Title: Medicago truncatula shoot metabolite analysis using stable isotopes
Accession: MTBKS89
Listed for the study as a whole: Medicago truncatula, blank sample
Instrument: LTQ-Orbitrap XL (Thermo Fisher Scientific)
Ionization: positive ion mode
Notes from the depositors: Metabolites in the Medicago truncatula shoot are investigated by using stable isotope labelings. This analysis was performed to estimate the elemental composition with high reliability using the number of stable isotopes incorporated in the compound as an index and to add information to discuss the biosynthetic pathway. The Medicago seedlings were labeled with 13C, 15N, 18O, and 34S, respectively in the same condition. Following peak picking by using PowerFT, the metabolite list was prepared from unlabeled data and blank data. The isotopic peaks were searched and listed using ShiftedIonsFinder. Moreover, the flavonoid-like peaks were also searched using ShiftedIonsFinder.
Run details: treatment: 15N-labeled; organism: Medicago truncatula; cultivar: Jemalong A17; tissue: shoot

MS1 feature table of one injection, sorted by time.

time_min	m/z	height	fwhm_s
32.03	226.181	1.4e5	12
32.07	1083.539	7.4e5	16
32.07	1029.528	6.9e5	12
32.11	590.355	5.0e5	11
32.11	595.310	1.8e5	9
32.11	307.264	1.3e5	9
32.15	447.223	6.1e5	11
32.15	487.216	5.5e5	11
32.15	252.094	2.7e5	9
32.15	1101.550	2.1e5	13
32.15	217.180	2.0e5	11
32.18	271.061	1.3e5	14
32.22	436.255	1.4e5	10
32.28	971.439	2.1e5	13
32.28	713.337	1.2e5	13
32.28	363.061	1.2e5	15
32.28	484.253	1.1e5	11
32.31	486.223	7.1e5	11
32.31	771.261	6.4e5	9
32.31	210.047	6.3e5	13
32.31	461.094	4.6e5	9
32.31	105.613	4.2e5	9
32.31	231.050	4.2e5	11
32.31	515.126	4.1e5	7
32.31	553.178	4.1e5	9
32.31	571.188	3.6e5	9
32.31	485.270	3.3e5	7
32.31	253.102	3.1e5	13
32.31	1185.588	3.0e5	9
32.31	538.142	2.7e5	9
32.31	127.039	2.4e5	9
32.31	305.124	2.1e5	9
32.31	105.725	2.0e5	9
32.31	535.167	1.9e5	9
32.31	443.083	1.8e5	9
32.31	978.551	1.6e5	9
32.31	589.199	1.6e5	7
32.31	305.019	1.4e5	13
32.31	106.164	1.4e5	9
32.31	708.382	1.3e5	9
32.31	121.069	1.3e5	13
32.31	290.088	1.3e5	9
32.31	727.331	1.2e5	9
32.31	543.279	1.1e5	13
32.34	224.081	6.8e5	13
32.34	287.038	2.2e5	11
32.34	386.134	1.8e5	11
32.34	977.457	1.6e5	13
32.34	182.034	1.3e5	7
32.34	216.569	1.2e5	13
32.37	505.197	5.2e5	17
32.37	484.296	1.2e5	15
32.43	470.261	3.1e5	12
32.53	590.355	2.9e5	9
32.53	465.234	1.5e5	11
32.53	307.264	1.3e5	11
32.53	595.310	1.2e5	9
32.57	482.261	4.5e5	14
32.57	487.216	1.4e5	16
32.61	362.218	1.3e5	23
32.89	812.481	4.2e5	11
32.89	817.436	2.1e5	11
32.89	471.348	1.6e5	11
32.89	417.204	1.5e5	11
32.89	489.359	1.3e5	11
32.93	305.126	7.9e5	11
32.93	231.050	4.7e5	11
32.93	609.244	4.0e5	9
32.93	249.061	3.7e5	11
32.93	303.108	3.5e5	11
32.93	355.124	3.4e5	9
32.93	483.245	2.8e5	11
32.93	616.355	2.8e5	9
32.93	337.114	2.4e5	9
32.93	127.039	2.2e5	13
32.93	321.119	1.5e5	9
32.93	129.128	1.5e5	11
32.93	111.117	1.2e5	11
32.93	105.018	1.2e5	13
32.93	465.234	1.1e5	11
32.93	319.103	1.1e5	9
33.00	329.103	1.8e5	14
33.00	317.282	1.3e5	9
33.04	482.261	1.9e5	18
33.08	492.224	2.7e5	12
33.16	214.181	1.8e5	18
33.19	950.519	1.8e5	9
33.19	512.308	1.8e5	11
33.19	210.047	1.3e5	11
33.19	775.378	1.3e5	11
33.19	224.081	1.2e5	11
33.23	116.174	4.2e5	11
33.31	116.285	6.3e5	11
33.31	1073.555	1.5e5	14
33.31	644.313	1.2e5	11
33.34	542.257	4.5e5	16
33.34	1064.533	2.7e5	11
33.34	116.396	2.2e5	11
33.34	550.243	1.1e5	14
33.38	925.517	1.8e5	14
33.38	1045.520	1.5e5	11
33.42	316.285	4.7e5	9
33.50	104.948	2.6e5	11
33.50	350.218	1.9e5	29
33.54	588.324	4.0e5	11
33.54	571.297	3.0e5	11
33.57	593.279	2.5e5	11
33.61	962.501	4.8e5	10
33.64	104.948	7.1e5	10
33.64	491.241	4.8e5	15
33.64	105.059	2.2e5	13
33.68	724.362	1.3e5	8
33.71	489.231	7.2e5	10
33.71	353.145	1.9e5	10
33.71	224.081	1.1e5	13
33.86	615.406	2.3e5	10
33.90	457.332	3.7e5	12
33.90	1013.533	3.5e5	12
33.90	696.396	2.5e5	12
33.90	679.370	2.4e5	12
33.90	701.352	1.9e5	12
33.90	555.317	1.7e5	12
33.90	379.675	1.6e5	10
33.94	503.338	4.0e5	12
33.94	102.034	3.3e5	94
33.94	228.269	2.1e5	12
34.14	562.770	2.6e5	14
34.14	1067.541	2.3e5	12
34.14	116.174	1.6e5	12
34.14	542.257	1.2e5	14
34.18	102.034	3.1e5	12
34.22	287.141	1.3e5	14
34.26	651.411	3.8e5	12
34.26	135.055	2.5e5	9
34.26	489.358	1.6e5	12
34.26	471.348	1.5e5	12
34.26	668.438	1.2e5	12
34.30	187.127	1.5e5	14
34.30	203.122	1.2e5	14
34.42	285.076	1.5e5	12
34.42	408.260	1.4e5	80
34.46	484.276	2.2e5	12
34.46	1153.542	1.7e5	12
34.46	585.257	1.6e5	12
34.46	125.729	1.2e5	9
34.54	319.298	3.7e5	10
34.54	318.301	1.7e5	10
34.62	811.449	1.6e5	10
34.74	899.501	5.9e5	12
34.77	313.071	4.6e5	12
34.82	747.360	1.9e5	12
34.82	782.397	1.4e5	23
34.85	465.161	3.2e5	12
34.85	663.285	2.6e5	12
34.89	1051.510	3.1e5	14
34.89	534.241	3.0e5	11
34.89	114.392	1.9e5	14
35.01	765.371	1.1e5	11
35.04	963.494	3.7e5	12
35.04	510.747	2.9e5	12
35.04	104.613	2.0e5	12
35.04	490.233	1.3e5	12
35.12	797.469	6.9e5	11
35.16	1131.560	2.0e5	14
35.24	1084.571	1.7e5	16
35.27	1067.544	1.8e5	16
35.27	782.397	1.6e5	11
35.27	765.371	1.6e5	11
35.27	583.400	1.2e5	18
35.27	503.338	1.1e5	11
35.39	199.133	3.9e5	14
35.39	181.123	1.4e5	14
35.39	169.076	1.1e5	11
35.50	223.064	2.2e5	13
35.54	1117.581	2.5e5	11
35.54	633.249	1.3e5	14
35.61	118.840	5.9e5	7
35.61	118.952	3.7e5	7
35.61	1054.555	1.4e5	12
35.65	743.438	1.9e5	12
35.69	291.196	2.6e5	12
35.69	118.896	1.9e5	12
35.69	761.448	1.5e5	12
35.69	1051.549	1.2e5	14
35.74	1055.543	2.5e5	12
35.78	273.254	2.6e5	14
35.78	615.405	1.2e5	12
35.85	250.178	2.1e5	19
35.88	1088.533	5.9e5	18
35.88	1069.606	3.3e5	11
35.88	1069.520	3.2e5	13
35.88	1069.497	1.7e5	22
35.88	1069.639	1.4e5	16
35.92	267.390	1.5e5	13
35.92	255.159	1.5e5	16
35.92	119.175	1.1e5	13
35.92	1096.518	1.1e5	18
35.96	119.063	5.6e5	18
35.96	554.257	3.7e5	32
36.07	1153.512	1.3e5	16
